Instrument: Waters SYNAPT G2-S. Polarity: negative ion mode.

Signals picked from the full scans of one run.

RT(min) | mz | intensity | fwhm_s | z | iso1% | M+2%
6.66 | 513.140 | 9.6e2 | 3 | - | - | -
6.66 | 271.154 | 4.8e2 | 6 | - | - | -
6.66 | 297.170 | 4.8e2 | 18 | - | - | -
6.66 | 153.019 | 2.4e2 | 34 | - | - | -
6.66 | 193.035 | 2.3e2 | 14 | - | - | -
6.66 | 333.148 | 1.7e2 | 6 | - | - | -
6.66 | 389.216 | 1.3e2 | 9 | - | - | -
6.67 | 157.123 | 6.4e2 | 3 | - | - | -
6.67 | 1117.514 | 4.2e2 | 11 | 1 | 59 | -
6.67 | 209.118 | 4.2e2 | 9 | - | - | -
6.67 | 307.031 | 3.2e2 | 10 | - | - | -
6.67 | 581.253 | 3.0e2 | 10 | - | - | -
6.67 | 438.973 | 2.3e2 | 8 | - | - | -
6.67 | 155.107 | 1.6e2 | 7 | - | - | -
6.69 | 254.139 | 9.2e2 | 3 | - | - | -
6.69 | 267.159 | 4.2e2 | 6 | - | - | -
6.69 | 245.012 | 3.5e2 | 20 | - | - | -
6.69 | 955.469 | 3.2e2 | 6 | - | - | -
6.69 | 483.221 | 2.2e2 | 9 | - | - | -
6.69 | 428.136 | 1.5e2 | 9 | - | - | -
6.71 | 346.169 | 3.5e2 | 11 | - | - | -
6.71 | 559.115 | 1.5e2 | 14 | - | - | -
6.72 | 265.144 | 1.1e3 | 4 | - | - | -
6.72 | 417.212 | 8.8e2 | 4 | - | - | -
6.72 | 226.018 | 5.0e2 | 10 | - | - | -
6.72 | 217.018 | 4.7e2 | 13 | - | - | -
6.74 | 342.140 | 5.0e2 | 14 | - | - | -
6.76 | 370.984 | 3.9e2 | 12 | - | - | -
6.76 | 393.026 | 3.9e2 | 9 | - | - | -
6.76 | 319.027 | 3.2e2 | 5 | - | - | -
6.76 | 243.032 | 2.0e2 | 10 | - | - | -
6.76 | 313.071 | 1.8e2 | 7 | - | - | -
6.78 | 337.039 | 1.2e3 | 10 | - | - | -
6.78 | 268.155 | 8.9e2 | 17 | - | - | -
6.78 | 403.235 | 7.2e2 | 5 | - | - | -
6.78 | 296.148 | 3.3e2 | 6 | - | - | -
6.78 | 251.127 | 2.0e2 | 12 | - | - | -
6.80 | 363.148 | 8.0e2 | 7 | - | - | -
6.80 | 497.077 | 5.6e2 | 21 | - | - | -
6.80 | 509.274 | 3.7e2 | 9 | - | - | -
6.80 | 258.993 | 3.3e2 | 11 | - | - | -
6.80 | 362.070 | 3.1e2 | 7 | - | - | -
6.80 | 393.032 | 3.0e2 | 9 | - | - | -
6.80 | 364.996 | 2.8e2 | 10 | - | - | -
6.80 | 404.175 | 2.7e2 | 15 | - | - | -
6.82 | 215.128 | 1.2e3 | 8 | - | - | -
6.82 | 248.128 | 9.1e2 | 5 | - | - | -
6.82 | 288.128 | 4.3e2 | 9 | - | - | -
6.82 | 355.039 | 3.7e2 | 10 | - | - | -
6.82 | 267.124 | 3.2e2 | 17 | - | - | -
6.82 | 402.157 | 2.2e2 | 9 | - | - | -
6.84 | 255.160 | 5.0e2 | 9 | - | - | -
6.84 | 281.139 | 5.0e2 | 15 | - | - | -
6.84 | 213.022 | 3.4e2 | 6 | - | - | -
6.84 | 511.218 | 2.4e2 | 23 | - | - | -
6.86 | 162.023 | 6.3e2 | 5 | - | - | -
6.86 | 375.016 | 4.3e2 | 9 | - | - | -
6.86 | 439.196 | 1.8e2 | 17 | - | - | -
6.86 | 320.935 | 1.8e2 | 8 | - | - | -
6.87 | 399.202 | 1.3e3 | 6 | - | - | -
6.87 | 379.176 | 1.1e3 | 4 | - | - | -
6.87 | 977.432 | 5.6e2 | 5 | 1 | 52 | -
6.87 | 449.222 | 3.8e2 | 6 | - | - | -
6.87 | 835.450 | 2.2e2 | 5 | - | - | -
6.87 | 225.112 | 1.8e2 | 7 | - | - | -
6.89 | 401.218 | 1.4e3 | 4 | - | - | -
6.89 | 264.125 | 4.3e2 | 13 | - | - | -
6.89 | 327.109 | 4.2e2 | 11 | - | - | -
6.89 | 239.166 | 1.8e2 | 9 | - | - | -
6.89 | 438.994 | 1.3e2 | 7 | - | - | -
6.91 | 228.160 | 1.8e3 | 6 | - | - | -
6.91 | 953.433 | 4.1e2 | 10 | - | - | -
6.91 | 397.059 | 3.6e2 | 4 | - | - | -
6.91 | 130.087 | 3.1e2 | 11 | - | - | -
6.91 | 112.985 | 2.0e2 | 7 | - | - | -
6.91 | 314.053 | 1.7e2 | 13 | - | - | -
6.92 | 793.440 | 1.1e3 | 3 | - | - | -
6.92 | 953.443 | 5.9e2 | 29 | - | - | -
6.92 | 265.111 | 3.6e2 | 13 | - | - | -
6.92 | 253.050 | 2.7e2 | 31 | - | - | -
6.92 | 463.202 | 1.9e2 | 7 | - | - | -
6.94 | 262.145 | 1.1e3 | 7 | - | - | -
6.94 | 229.144 | 1.1e3 | 7 | - | - | -
6.94 | 271.155 | 6.7e2 | 7 | - | - | -
6.94 | 322.050 | 2.6e2 | 7 | - | - | -
6.94 | 527.040 | 2.4e2 | 9 | - | - | -
6.94 | 367.050 | 2.3e2 | 23 | - | - | -
6.94 | 449.143 | 1.8e2 | 10 | - | - | -
6.96 | 299.095 | 4.7e2 | 10 | - | - | -
6.96 | 283.119 | 3.8e2 | 17 | - | - | -
6.96 | 958.465 | 2.6e2 | 13 | - | - | -
6.99 | 519.060 | 2.4e2 | 15 | - | - | -
7.00 | 356.152 | 2.7e2 | 11 | - | - | -
7.00 | 367.175 | 2.5e2 | 15 | - | - | -
7.00 | 187.097 | 2.4e2 | 18 | - | - | -
7.00 | 528.048 | 1.2e2 | 9 | - | - | -
7.02 | 130.966 | 5.1e2 | 52 | - | - | -
7.02 | 401.217 | 3.8e2 | 5 | - | - | -
7.02 | 241.016 | 3.0e2 | 8 | - | - | -
7.02 | 297.117 | 1.9e2 | 17 | - | - | -
7.04 | 411.978 | 5.5e2 | 21 | - | - | -
7.04 | 225.074 | 3.5e2 | 6 | - | - | -
7.04 | 146.960 | 2.6e2 | 16 | - | - | -
7.04 | 498.080 | 2.2e2 | 14 | - | - | -
7.04 | 443.229 | 2.0e2 | 10 | - | - | -
7.04 | 428.137 | 2.0e2 | 10 | - | - | -
7.04 | 224.002 | 1.9e2 | 62 | - | - | -
7.04 | 172.097 | 1.4e2 | 12 | - | - | -
7.06 | 250.145 | 1.4e3 | 12 | - | - | -
7.06 | 347.166 | 5.0e2 | 6 | - | - | -
7.06 | 527.049 | 4.7e2 | 9 | - | - | -
7.06 | 380.177 | 2.0e2 | 9 | - | - | -
7.06 | 289.019 | 1.7e2 | 4 | - | - | -
7.07 | 238.145 | 8.4e2 | 6 | - | - | -
7.07 | 258.991 | 5.8e2 | 28 | - | - | -
7.07 | 329.233 | 5.1e2 | 4 | - | - | -
7.07 | 385.151 | 3.8e2 | 4 | - | - | -
7.07 | 602.229 | 2.8e2 | 18 | - | - | -
7.07 | 486.090 | 2.3e2 | 9 | - | - | -
7.07 | 322.046 | 2.3e2 | 10 | - | - | -
7.09 | 202.051 | 3.6e2 | 18 | - | - | -
7.09 | 287.046 | 2.0e2 | 7 | - | - | -
7.09 | 309.172 | 1.9e2 | 23 | - | - | -
7.09 | 296.617 | 1.8e2 | 19 | - | - | -
7.09 | 422.984 | 1.6e2 | 6 | - | - | -
7.12 | 174.956 | 1.2e3 | 55 | - | - | -
7.12 | 342.139 | 1.0e3 | 16 | 1 | 28 | -
7.12 | 262.108 | 5.4e2 | 5 | - | - | -
7.12 | 957.457 | 4.0e2 | 18 | - | - | -
7.12 | 178.051 | 2.1e2 | 9 | - | - | -
7.14 | 364.998 | 6.2e2 | 9 | - | - | -
7.14 | 376.994 | 2.9e2 | 9 | - | - | -
7.14 | 471.086 | 2.8e2 | 18 | - | - | -
7.14 | 116.035 | 2.6e2 | 6 | - | - | -
7.14 | 285.039 | 2.5e2 | 12 | - | - | -
7.14 | 555.108 | 2.4e2 | 27 | - | - | -
7.17 | 427.071 | 1.3e3 | 6 | 1 | 20 | -
7.17 | 275.005 | 1.1e3 | 10 | - | - | -
7.17 | 393.193 | 8.7e2 | 6 | - | - | -
7.17 | 301.082 | 7.0e2 | 10 | - | - | -
7.17 | 381.192 | 2.5e2 | 16 | - | - | -
7.17 | 289.021 | 2.4e2 | 8 | - | - | -
7.17 | 397.058 | 2.4e2 | 13 | - | - | -
7.17 | 165.979 | 1.7e2 | 45 | - | - | -
7.19 | 315.182 | 1.2e3 | 3 | - | - | -
7.19 | 361.004 | 4.3e2 | 9 | - | - | -
7.19 | 349.039 | 2.2e2 | 8 | - | - | -
7.20 | 363.018 | 5.8e2 | 8 | - | - | -
7.22 | 514.286 | 1.1e3 | 10 | 1 | 35 | -
7.22 | 277.021 | 4.8e2 | 11 | - | - | -
7.22 | 295.153 | 3.1e2 | 12 | - | - | -
7.22 | 263.129 | 2.4e2 | 9 | - | - | -
7.24 | 243.160 | 1.5e3 | 3 | - | - | -
7.24 | 328.122 | 8.0e2 | 9 | - | - | -
7.24 | 195.139 | 7.5e2 | 5 | - | - | -
7.24 | 363.016 | 5.5e2 | 13 | - | - | -
7.24 | 344.154 | 5.2e2 | 32 | - | - | -
7.24 | 575.085 | 3.5e2 | 21 | - | - | -
7.24 | 283.060 | 2.5e2 | 7 | - | - | -
7.26 | 253.144 | 4.2e2 | 15 | - | - | -
7.26 | 541.033 | 1.8e2 | 34 | - | - | -
7.26 | 253.045 | 1.3e2 | 5 | - | - | -
7.27 | 553.103 | 1.3e3 | 26 | 1 | 28 | -
7.27 | 228.160 | 6.1e2 | 5 | - | - | -
7.27 | 254.998 | 3.4e2 | 11 | - | - | -
7.29 | 267.066 | 8.2e2 | 7 | - | - | -
7.29 | 231.033 | 5.5e2 | 16 | - | - | -
7.29 | 240.160 | 3.7e2 | 7 | - | - | -
7.29 | 172.098 | 1.4e2 | 16 | - | - | -
7.29 | 173.997 | 1.3e2 | 9 | - | - | -
7.31 | 252.161 | 8.2e2 | 6 | - | - | -
7.31 | 526.038 | 4.3e2 | 48 | - | - | -
7.31 | 547.016 | 3.7e2 | 49 | - | - | -
7.31 | 393.026 | 2.3e2 | 8 | - | - | -
7.32 | 496.275 | 2.5e2 | 9 | - | - | -
7.32 | 200.987 | 2.2e2 | 22 | - | - | -
7.35 | 554.107 | 4.7e2 | 9 | - | - | -
7.35 | 383.028 | 2.3e2 | 7 | - | - | -
7.35 | 377.032 | 2.0e2 | 5 | - | - | -
7.35 | 280.974 | 1.4e2 | 10 | - | - | -
7.35 | 445.076 | 1.3e2 | 12 | - | - | -
7.37 | 525.035 | 1.6e3 | 56 | - | - | -
7.37 | 251.096 | 3.9e2 | 13 | - | - | -
7.37 | 279.162 | 3.3e2 | 8 | - | - | -
7.37 | 573.130 | 2.2e2 | 27 | - | - | -
7.37 | 958.464 | 1.7e2 | 10 | - | - | -
7.37 | 471.589 | 1.5e2 | 8 | - | - | -
7.37 | 793.434 | 1.0e2 | 9 | - | - | -
7.39 | 264.124 | 9.5e2 | 4 | - | - | -
7.39 | 407.009 | 4.8e2 | 7 | - | - | -
7.39 | 314.053 | 2.2e2 | 6 | - | - | -
7.40 | 380.975 | 1.5e3 | 8 | 1 | 18 | -
7.40 | 364.997 | 1.4e3 | 7 | 1 | 17 | -
7.40 | 513.071 | 9.7e2 | 58 | 1 | 31 | -
7.40 | 309.134 | 3.9e2 | 6 | - | - | -
7.40 | 269.043 | 3.8e2 | 4 | - | - | -
7.40 | 215.038 | 3.3e2 | 7 | - | - | -
7.40 | 301.017 | 2.8e2 | 4 | - | - | -
7.42 | 285.040 | 8.6e2 | 10 | - | - | -
7.42 | 193.088 | 7.1e2 | 8 | - | - | -
